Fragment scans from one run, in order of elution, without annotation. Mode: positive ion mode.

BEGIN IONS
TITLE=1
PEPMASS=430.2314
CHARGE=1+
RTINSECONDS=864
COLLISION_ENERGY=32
80.9480 8
91.0545 3
283.2594 4
412.2249 16
430.2309 100
END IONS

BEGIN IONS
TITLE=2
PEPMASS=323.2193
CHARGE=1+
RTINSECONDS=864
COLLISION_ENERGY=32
57.0701 17
72.9370 30
80.9474 16
84.9375 17
102.9476 13
149.0232 29
190.8731 43
191.8813 16
206.8668 23
207.8759 14
208.8838 100
218.8666 53
220.8826 22
224.8777 17
235.0106 14
248.8798 16
248.9460 20
266.9586 32
276.8730 15
276.9456 12
308.9382 73
323.2206 39
END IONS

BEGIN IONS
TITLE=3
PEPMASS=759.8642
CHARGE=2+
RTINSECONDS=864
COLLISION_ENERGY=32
276.9464 5
291.8062 8
303.8042 6
307.8030 5
397.9068 9
405.8745 15
435.9168 10
437.9238 8
439.9159 44
440.9195 9
453.9318 11
538.8693 6
584.9087 10
596.8986 19
597.9094 8
598.8902 100
599.8929 32
600.8986 9
612.8957 11
757.8717 28
759.8748 7
920.8347 8
END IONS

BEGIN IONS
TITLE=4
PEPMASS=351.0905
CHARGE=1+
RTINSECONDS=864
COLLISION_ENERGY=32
67.9352 3
139.0156 5
200.8570 3
201.8627 5
202.8732 28
216.8922 4
218.8688 33
219.8753 5
220.8837 25
230.8698 6
234.9024 5
258.8640 5
272.9834 5
274.9785 10
301.2180 5
304.9421 34
319.2286 5
322.9561 43
336.9298 7
340.9645 4
351.0912 100
END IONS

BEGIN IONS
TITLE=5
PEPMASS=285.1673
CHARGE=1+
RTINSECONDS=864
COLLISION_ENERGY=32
57.0696 2
80.9477 3
81.0890 2
84.9595 9
107.0854 2
155.0316 34
155.0580 3
173.0422 42
229.1043 25
238.8731 4
240.8698 2
247.1154 3
256.8831 5
258.8765 3
285.1685 100
END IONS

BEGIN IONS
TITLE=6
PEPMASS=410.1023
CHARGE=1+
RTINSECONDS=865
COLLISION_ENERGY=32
55.9347 13
94.0421 8
105.0337 40
149.0232 100
149.0478 8
165.9719 18
181.9683 8
221.9608 62
222.9711 7
239.9732 26
247.9543 7
248.9503 14
265.9609 15
266.9592 25
267.0266 11
278.0237 65
296.0356 13
322.0139 9
340.0225 9
378.0876 10
379.0857 12
410.1039 18
END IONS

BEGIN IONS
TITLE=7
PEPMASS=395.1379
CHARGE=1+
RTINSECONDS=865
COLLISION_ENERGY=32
80.9479 4
113.0277 3
131.0380 12
149.0495 4
179.0019 6
197.0130 5
217.0539 6
222.9897 3
235.0639 46
253.0746 51
261.0454 8
271.0847 6
279.0544 89
293.0712 6
297.0651 74
297.1423 4
311.0785 5
363.1115 100
381.1192 18
END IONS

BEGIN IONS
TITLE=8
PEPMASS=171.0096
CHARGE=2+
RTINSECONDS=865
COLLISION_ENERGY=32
62.9358 7
72.0445 12
74.9310 31
78.9306 13
79.9382 7
89.0712 30
92.9466 11
95.9334 24
96.9411 9
106.9574 22
108.9413 85
110.9569 99
124.9371 9
124.9699 12
126.9513 7
128.9867 7
136.9362 7
138.9514 10
139.0081 8
156.9635 20
157.0181 100
158.0183 7
END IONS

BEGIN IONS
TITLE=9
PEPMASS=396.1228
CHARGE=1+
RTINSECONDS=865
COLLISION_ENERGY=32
80.9473 30
105.0331 100
119.8657 20
159.1262 27
165.9712 63
183.9811 33
197.1993 31
211.9762 31
232.0206 35
236.0702 49
253.0722 39
254.0745 44
267.0299 56
279.0535 44
280.0558 62
297.0647 33
298.0691 62
311.2107 58
364.1128 93
END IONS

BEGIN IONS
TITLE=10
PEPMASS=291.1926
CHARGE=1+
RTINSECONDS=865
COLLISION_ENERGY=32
84.9597 15
131.0008 26
176.0824 19
202.8730 26
208.8840 25
218.8680 100
219.8735 26
220.8849 40
235.0282 38
249.1870 41
259.1158 24
262.8290 17
263.8270 14
276.9399 27
277.8335 11
291.1898 88
END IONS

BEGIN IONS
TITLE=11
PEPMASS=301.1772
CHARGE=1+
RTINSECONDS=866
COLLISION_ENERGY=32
245.0757 100
END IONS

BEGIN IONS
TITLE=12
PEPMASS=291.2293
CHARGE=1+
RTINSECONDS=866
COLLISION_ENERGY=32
67.9349 9
72.9374 9
84.9371 8
84.9592 8
102.9480 11
166.0411 9
176.0807 19
202.8746 17
203.8806 10
208.8828 16
218.8680 66
219.8737 19
220.8834 32
235.0284 12
249.1849 26
262.8288 13
263.8288 17
276.9438 13
291.2273 100
END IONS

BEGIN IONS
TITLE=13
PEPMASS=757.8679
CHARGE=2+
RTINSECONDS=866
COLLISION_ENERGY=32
397.9001 11
405.8718 17
435.9235 15
437.9192 11
439.9144 46
453.9289 17
564.8545 11
584.9032 15
594.8967 18
596.8968 38
597.8986 12
598.8912 100
599.8872 34
612.9055 37
626.8859 13
743.8752 13
755.8615 17
757.8680 76
771.8710 14
772.8771 10
916.8467 37
917.8508 15
END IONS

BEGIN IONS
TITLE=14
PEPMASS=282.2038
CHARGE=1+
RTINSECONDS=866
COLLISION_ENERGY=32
80.9484 9
84.9596 13
114.9289 7
250.1773 100
END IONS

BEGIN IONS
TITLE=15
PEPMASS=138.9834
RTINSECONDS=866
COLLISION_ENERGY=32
50.9525 72
63.9674 73
71.0736 81
78.9137 81
82.0845 72
86.8814 72
87.9112 76
95.0550 82
104.0746 85
118.8483 100
121.1223 77
END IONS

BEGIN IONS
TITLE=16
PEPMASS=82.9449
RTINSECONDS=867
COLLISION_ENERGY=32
55.0547 92
56.0497 100
END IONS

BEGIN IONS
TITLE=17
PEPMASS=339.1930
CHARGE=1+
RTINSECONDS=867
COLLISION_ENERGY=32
202.8740 86
218.8661 46
220.8850 77
304.9387 53
310.9322 100
322.9512 80
328.9473 33
END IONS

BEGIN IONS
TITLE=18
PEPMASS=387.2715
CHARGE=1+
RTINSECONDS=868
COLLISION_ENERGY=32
70.9940 3
80.9480 7
183.0336 5
355.1560 25
355.2277 12
373.1581 50
374.1664 4
387.2753 100
END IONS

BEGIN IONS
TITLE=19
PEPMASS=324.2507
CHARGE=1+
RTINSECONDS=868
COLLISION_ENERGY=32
51.9251 6
51.9395 6
67.9351 6
69.0196 6
80.9482 18
84.9378 6
202.8723 33
208.8849 8
218.8693 22
219.8701 9
220.8832 31
278.9437 10
290.9636 17
296.8792 6
296.9535 25
308.9735 13
309.9372 7
314.9648 13
324.2556 100
END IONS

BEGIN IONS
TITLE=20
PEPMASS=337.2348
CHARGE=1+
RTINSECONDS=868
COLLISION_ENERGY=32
51.9404 10
67.9352 15
95.0860 12
190.8734 15
201.8687 12
202.8739 51
203.8810 11
208.8865 26
218.8685 100
219.8752 21
220.8851 47
230.8691 9
234.9062 9
242.9103 9
248.8822 10
258.8686 20
272.9595 9
290.9677 30
308.9001 16
308.9786 41
309.9061 9
322.9208 14
END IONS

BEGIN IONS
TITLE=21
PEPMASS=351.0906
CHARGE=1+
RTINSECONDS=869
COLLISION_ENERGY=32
80.9478 3
124.9384 3
201.8652 5
202.8732 32
203.8829 3
216.8883 5
218.8684 34
219.8735 7
220.8837 30
230.8683 4
234.9007 3
258.8612 5
272.9894 5
274.9800 9
304.9433 30
319.2265 4
322.9569 44
336.9381 4
340.9573 4
351.0903 100
END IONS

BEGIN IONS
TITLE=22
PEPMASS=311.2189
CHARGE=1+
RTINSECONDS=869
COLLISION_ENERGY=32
73.0471 1
80.9475 3
84.9596 1
208.8849 2
225.0423 3
282.8478 2
296.9117 1
311.2195 100
END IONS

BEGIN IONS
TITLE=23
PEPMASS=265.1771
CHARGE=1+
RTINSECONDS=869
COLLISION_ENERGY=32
72.9376 30
84.9603 43
95.0874 16
96.9381 34
109.1016 18
146.9757 66
202.9871 56
206.8699 32
208.8833 46
220.9476 30
220.9905 74
224.8819 37
227.9539 60
232.9377 21
232.9938 42
234.9630 24
236.9557 21
237.9114 19
251.0087 38
265.1784 100
END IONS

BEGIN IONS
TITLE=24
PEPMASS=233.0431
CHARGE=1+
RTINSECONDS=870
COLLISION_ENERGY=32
56.9652 7
84.9598 20
99.0802 10
100.9913 9
155.0383 27
171.0052 4
173.0487 82
175.0009 3
183.0329 6
187.0006 3
189.0161 8
191.0588 14
201.0450 100
205.0106 11
219.0269 21
219.0593 7
END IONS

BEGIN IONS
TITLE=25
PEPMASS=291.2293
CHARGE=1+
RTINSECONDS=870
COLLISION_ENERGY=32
84.9592 12
105.9363 8
176.0814 15
190.8697 9
201.8651 9
202.8720 14
203.8808 9
208.8846 23
218.8674 61
219.8752 19
220.8841 29
243.8327 12
245.1913 17
245.8125 8
249.1842 37
259.1167 16
259.1728 11
262.8271 15
263.0945 8
265.7072 8
276.9458 17
291.2267 100
END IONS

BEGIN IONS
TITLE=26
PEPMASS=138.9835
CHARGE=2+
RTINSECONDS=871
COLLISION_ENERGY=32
77.4400 86
83.0332 83
105.8151 100
END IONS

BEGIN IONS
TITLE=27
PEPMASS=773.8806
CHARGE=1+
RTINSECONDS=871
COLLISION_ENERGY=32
60.0578 30
80.9478 37
88.1156 33
304.8067 42
405.8728 40
439.9101 100
453.9238 53
598.8859 97
END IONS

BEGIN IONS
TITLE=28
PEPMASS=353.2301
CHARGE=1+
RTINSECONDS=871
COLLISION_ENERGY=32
53.0081 5
80.9476 9
84.9599 6
219.1744 35
266.9817 11
274.9826 6
302.7859 6
324.9518 9
339.2314 9
353.2332 100
END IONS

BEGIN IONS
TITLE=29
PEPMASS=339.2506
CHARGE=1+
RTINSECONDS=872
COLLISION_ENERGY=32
339.2507 100
END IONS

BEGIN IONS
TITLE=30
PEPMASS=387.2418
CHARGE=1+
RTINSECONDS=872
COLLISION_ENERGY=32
319.1933 6
337.2050 29
355.2159 100
373.2265 30
END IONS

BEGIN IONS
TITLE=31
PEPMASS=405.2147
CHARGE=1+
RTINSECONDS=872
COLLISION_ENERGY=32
131.0001 4
143.0000 3
145.0156 5
158.9953 8
170.9946 10
171.0280 3
173.0113 10
174.9913 9
185.0112 4
189.0057 16
201.0433 8
213.0410 3
215.0577 6
230.0449 7
262.0336 8
371.1722 12
373.1883 100
389.1850 11
391.1996 38
END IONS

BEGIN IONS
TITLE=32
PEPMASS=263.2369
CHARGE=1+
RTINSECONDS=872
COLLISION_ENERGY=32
57.0700 16
67.0543 23
69.0701 14
81.0701 42
84.9597 19
93.0699 24
95.0856 52
105.0699 14
107.0858 18
109.1014 47
119.0868 22
121.1010 26
123.1171 29
133.1012 27
135.1170 23
137.1329 14
147.1165 31
149.1323 18
161.1322 24
163.1475 18
208.8832 15
245.2270 100
END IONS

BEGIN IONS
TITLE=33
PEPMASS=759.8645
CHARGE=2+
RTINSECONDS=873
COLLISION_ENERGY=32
279.8073 5
291.8070 7
307.8026 5
377.8802 6
397.9091 8
405.8734 12
435.9231 12
437.9168 7
439.9160 40
440.9196 8
453.9292 10
584.9061 8
596.8951 16
597.9009 7
598.8911 100
599.8919 31
600.8920 7
612.8920 9
755.8714 6
757.8649 27
759.8617 6
920.8286 7
END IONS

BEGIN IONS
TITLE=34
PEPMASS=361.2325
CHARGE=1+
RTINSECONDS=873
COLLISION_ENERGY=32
69.0690 1
80.9478 2
91.0539 3
129.0180 6
185.0812 2
189.0211 1
235.0949 2
258.7113 1
347.1509 3
361.2331 100
END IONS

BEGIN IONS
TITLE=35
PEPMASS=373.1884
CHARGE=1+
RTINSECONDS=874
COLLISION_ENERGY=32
80.9473 4
102.0913 4
120.1021 8
189.0074 3
254.2477 100
283.2608 14
284.2670 6
355.2144 4
373.1891 14
END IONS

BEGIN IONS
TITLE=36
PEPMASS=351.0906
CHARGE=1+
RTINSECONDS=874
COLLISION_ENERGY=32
80.9480 6
139.0164 5
201.8638 4
202.8730 31
203.8816 7
218.8674 34
219.8771 5
220.8844 30
230.8698 5
234.9003 4
258.8655 7
272.9883 4
274.9792 10
276.8697 4
304.9420 26
314.6957 4
319.2215 6
322.9571 41
336.9337 5
340.9602 6
351.0911 100
END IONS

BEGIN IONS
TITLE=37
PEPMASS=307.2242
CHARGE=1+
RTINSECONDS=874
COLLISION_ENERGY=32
67.9343 24
80.9480 74
84.9600 40
202.8742 58
204.8733 36
218.8690 48
220.8805 100
222.8837 44
278.8475 48
END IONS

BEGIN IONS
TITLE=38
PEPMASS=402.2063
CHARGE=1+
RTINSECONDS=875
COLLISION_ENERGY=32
80.9478 25
94.1160 15
283.2629 100
352.1861 17
370.1916 29
END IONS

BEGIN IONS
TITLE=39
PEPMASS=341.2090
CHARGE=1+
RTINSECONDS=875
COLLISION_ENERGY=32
69.0704 7
80.9485 8
242.8506 6
309.1741 40
312.9214 9
323.2002 10
327.1847 85
341.2051 100
END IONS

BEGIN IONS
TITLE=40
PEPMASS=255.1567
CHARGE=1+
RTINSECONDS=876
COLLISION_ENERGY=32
80.9478 15
84.9598 100
139.0733 15
146.9787 10
164.9889 22
166.9461 8
168.9254 10
182.9983 8
183.9131 7
186.9347 9
190.9687 16
195.0005 29
196.9189 8
196.9561 21
208.9778 42
213.0104 66
222.9943 61
225.0429 8
226.9833 32
231.0188 8
240.9376 11
241.0043 47
END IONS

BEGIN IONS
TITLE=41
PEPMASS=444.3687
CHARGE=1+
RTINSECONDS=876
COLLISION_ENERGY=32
60.0810 15
80.9482 19
85.0285 70
326.2279 11
444.3728 100
END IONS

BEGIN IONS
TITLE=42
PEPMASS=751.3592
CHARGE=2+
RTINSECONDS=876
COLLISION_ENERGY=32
107.0853 9
128.2388 10
405.8732 15
435.9298 11
437.9307 14
439.9145 60
552.8541 13
596.8855 29
598.8928 100
599.8906 19
626.5666 12
757.8547 18
870.7884 19
END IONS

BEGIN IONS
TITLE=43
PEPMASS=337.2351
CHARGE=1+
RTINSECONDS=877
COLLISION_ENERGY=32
67.9350 7
80.9479 7
81.0696 7
95.0850 7
190.8752 7
201.8653 9
202.8736 37
208.8835 13
216.8873 8
218.8683 59
219.8706 8
220.8839 40
230.8683 8
242.9036 12
258.8625 16
277.1105 7
290.9653 28
291.0665 11
308.9036 16
308.9824 31
322.9153 7
337.2331 100
END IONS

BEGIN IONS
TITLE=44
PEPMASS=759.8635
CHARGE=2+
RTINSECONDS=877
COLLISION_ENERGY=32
291.8040 7
307.8003 5
397.9036 7
405.8746 11
423.8817 5
435.9203 10
437.9221 7
439.9159 39
440.9171 9
453.9272 10
538.8636 6
556.8801 5
584.9058 10
596.8990 8
597.9091 5
598.8914 100
599.8919 33
600.8889 11
612.8916 8
757.8654 28
759.8662 7
920.8347 9
END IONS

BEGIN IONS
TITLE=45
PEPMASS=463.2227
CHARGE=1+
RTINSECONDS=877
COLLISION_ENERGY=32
80.9477 2
144.9844 1
176.9922 18
453.8911 1
463.2216 100
END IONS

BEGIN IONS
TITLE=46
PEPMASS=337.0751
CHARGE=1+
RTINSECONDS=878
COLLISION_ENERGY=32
55.9351 8
67.9356 9
80.9485 9
84.9373 8
190.8732 8
201.8660 16
202.8718 58
203.8858 12
208.8848 16
216.8864 11
218.8678 100
220.8846 53
230.8670 14
234.9008 10
242.9074 11
258.8636 15
276.8726 10
290.9639 31
304.9416 12
308.9022 27
308.9781 43
322.9257 25
END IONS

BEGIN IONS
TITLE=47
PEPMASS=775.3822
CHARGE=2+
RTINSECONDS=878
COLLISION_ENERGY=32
397.9036 14
405.8759 11
435.9197 11
437.9261 14
439.9144 68
440.9208 14
453.9214 12
584.9066 22
594.8984 9
596.8916 18
598.8902 100
599.8926 35
600.8906 17
612.8782 13
743.8785 11
757.8726 32
758.8574 16
759.8666 12
916.8259 10
917.8213 13
918.8332 16
920.8324 9
END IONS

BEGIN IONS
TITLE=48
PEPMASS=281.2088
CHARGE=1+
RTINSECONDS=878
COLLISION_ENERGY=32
52.0435 41
57.0704 61
69.0699 69
80.9479 64
81.0695 70
83.0853 55
84.9596 81
95.0850 100
99.0629 89
109.1012 63
137.1329 62
165.0913 67
172.1017 39
180.8875 96
190.8742 50
202.8962 56
208.8829 94
226.8907 56
237.0103 42
267.0020 42
END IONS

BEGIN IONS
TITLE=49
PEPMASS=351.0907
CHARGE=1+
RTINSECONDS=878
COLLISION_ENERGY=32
67.9351 5
84.9378 7
95.0856 5
137.0182 6
155.0303 6
202.8745 32
203.8819 7
218.8690 38
220.8837 41
230.8692 5
258.8628 7
272.9841 5
274.9805 11
304.9425 37
307.1897 15
319.2064 8
322.9553 51
336.9454 7
337.1998 23
339.1669 13
340.9633 5
351.0924 100
END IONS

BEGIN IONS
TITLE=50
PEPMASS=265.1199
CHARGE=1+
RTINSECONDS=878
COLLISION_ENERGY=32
72.9367 9
96.9389 6
109.1008 5
128.9657 7
146.9745 9
202.2163 5
202.9854 12
206.8702 6
209.1181 7
220.9947 12
227.9513 11
232.9960 10
251.0092 6
265.1189 100
END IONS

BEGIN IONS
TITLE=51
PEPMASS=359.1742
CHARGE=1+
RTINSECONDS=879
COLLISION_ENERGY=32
84.9599 5
88.0754 3
112.9908 6
131.0015 4
239.1318 24
257.1426 100
271.1605 6
275.1531 38
313.1692 21
327.0887 13
END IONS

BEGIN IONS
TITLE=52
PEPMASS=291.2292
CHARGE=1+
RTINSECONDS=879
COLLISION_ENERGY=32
51.9407 6
55.0183 5
84.9387 4
84.9599 5
102.9494 5
132.9569 4
176.0782 8
202.8739 9
208.8847 11
218.8672 31
219.1796 5
219.8729 8
220.8850 13
249.1837 16
259.1179 7
263.8272 6
273.1855 6
277.8438 3
291.2272 100
END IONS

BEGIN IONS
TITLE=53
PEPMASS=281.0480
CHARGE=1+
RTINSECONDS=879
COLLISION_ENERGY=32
63.9740 30
65.0136 28
69.0702 31
80.9476 43
81.0699 56
83.0861 39
84.9605 45
90.0465 32
95.0855 59
99.0422 30
99.0622 36
123.1179 30
139.1456 30
165.0903 67
180.8895 100
208.8847 90
220.9091 39
226.8895 67
238.8956 43
240.9056 31
END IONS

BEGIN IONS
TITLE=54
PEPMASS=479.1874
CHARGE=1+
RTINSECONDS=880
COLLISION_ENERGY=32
56.9653 2
80.9482 3
136.9316 18
154.9410 12
172.9523 5
192.9586 11
210.9679 13
228.9794 5
343.1950 31
355.3853 2
365.1434 3
366.8592 2
423.1572 4
479.1854 100
END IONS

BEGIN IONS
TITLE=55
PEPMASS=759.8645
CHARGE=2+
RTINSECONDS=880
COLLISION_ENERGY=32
291.8053 8
303.8070 4
307.8036 6
377.8809 5
397.9068 7
405.8731 10
423.8851 5
435.9188 10
437.9211 7
439.9161 37
440.9151 7
453.9317 10
584.9084 10
596.8979 19
597.9125 9
598.8910 100
599.8913 31
600.8967 9
612.8956 8
757.8669 25
759.8649 5
920.8403 10
END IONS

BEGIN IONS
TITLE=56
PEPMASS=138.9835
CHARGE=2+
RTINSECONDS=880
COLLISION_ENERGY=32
74.9169 94
104.9570 100
202.5618 96
END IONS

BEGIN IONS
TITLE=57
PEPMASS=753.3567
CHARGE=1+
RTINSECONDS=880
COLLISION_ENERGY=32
80.9476 71
86.8802 54
145.0748 55
295.8716 53
306.9890 69
416.2776 63
439.9202 100
END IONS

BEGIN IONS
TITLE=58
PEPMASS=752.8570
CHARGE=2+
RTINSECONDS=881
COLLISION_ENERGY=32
302.8015 17
380.7437 11
405.8713 15
416.2850 16
437.9115 11
439.9155 68
552.8583 11
580.9018 9
584.8755 14
596.9003 19
598.8903 100
599.8886 24
612.8683 10
711.8079 14
757.8570 10
814.7581 15
1191.4653 9
END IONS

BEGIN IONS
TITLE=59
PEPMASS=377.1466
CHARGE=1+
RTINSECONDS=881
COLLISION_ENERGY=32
80.9481 43
202.8740 44
296.9518 50
299.0486 40
302.8098 39
321.3785 38
349.4092 100
358.4113 44
END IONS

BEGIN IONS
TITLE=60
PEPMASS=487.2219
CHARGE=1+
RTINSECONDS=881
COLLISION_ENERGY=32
80.9480 6
108.9643 3
136.9318 25
154.9415 20
172.9533 4
176.9926 13
192.9565 17
210.9683 24
228.9796 5
290.8978 3
319.1952 25
337.2094 8
455.1872 69
473.0396 4
473.1968 100
487.2200 82
END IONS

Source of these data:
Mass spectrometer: Thermo Q Exactive HF-X Orbitrap
Run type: pooled QC
Run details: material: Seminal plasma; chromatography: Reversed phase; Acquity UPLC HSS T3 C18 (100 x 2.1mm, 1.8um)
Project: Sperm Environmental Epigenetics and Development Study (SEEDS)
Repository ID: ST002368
